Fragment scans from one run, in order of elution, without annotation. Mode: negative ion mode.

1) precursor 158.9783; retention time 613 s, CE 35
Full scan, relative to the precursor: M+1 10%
**strong** 114.883
**medium** 130.989

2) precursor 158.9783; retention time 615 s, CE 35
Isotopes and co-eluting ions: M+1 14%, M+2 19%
**strong** 114.912
**medium** 130.896

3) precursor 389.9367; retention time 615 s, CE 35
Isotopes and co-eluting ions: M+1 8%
**strong** 274.024 274.973 275.989 345.937
**medium** 273.131 299.937 301.980 318.026 327.863

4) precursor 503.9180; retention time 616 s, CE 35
**strong** 387.983 388.994 390.054
**medium** 272.917 273.970 274.956 275.964 386.856 458.051 458.940
**weak** 429.995

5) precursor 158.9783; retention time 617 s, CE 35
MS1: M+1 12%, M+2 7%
**strong** 114.855
**medium** 130.962

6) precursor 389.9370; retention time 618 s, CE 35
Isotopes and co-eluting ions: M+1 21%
**strong** 274.028 274.983 275.969 345.868
**medium** 273.003 300.070 301.891 317.988 327.969

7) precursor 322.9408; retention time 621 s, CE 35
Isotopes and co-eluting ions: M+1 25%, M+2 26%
**strong** 276.939 305.049
**medium** 278.840
**weak** 294.775

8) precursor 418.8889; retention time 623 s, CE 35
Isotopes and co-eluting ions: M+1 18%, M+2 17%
**strong** 272.964 305.052
**medium** 289.040 373.187
**weak** 275.047

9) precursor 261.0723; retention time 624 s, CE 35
**strong** 215.112
**medium** 232.951
**weak** 197.092 216.996

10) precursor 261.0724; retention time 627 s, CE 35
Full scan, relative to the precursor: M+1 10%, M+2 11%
**strong** 215.039
**medium** 233.117
**weak** 197.087

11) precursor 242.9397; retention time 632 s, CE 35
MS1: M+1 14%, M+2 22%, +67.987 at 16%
**strong** 158.882
**weak** 174.990

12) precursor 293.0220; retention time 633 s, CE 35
**strong** 246.964 249.043
**weak** 208.878 262.810

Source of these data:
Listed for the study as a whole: Petroselinum crispum, blank sample
Instrument: LTQ-FT (Thermo Fisher Scientific)
Run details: organism: Petroselinum crispum; cultivar: Paramount; tissue: shoot; treatment: cultivation shelf grown, 15N labeled
Data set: LC-MS analysis of parsley
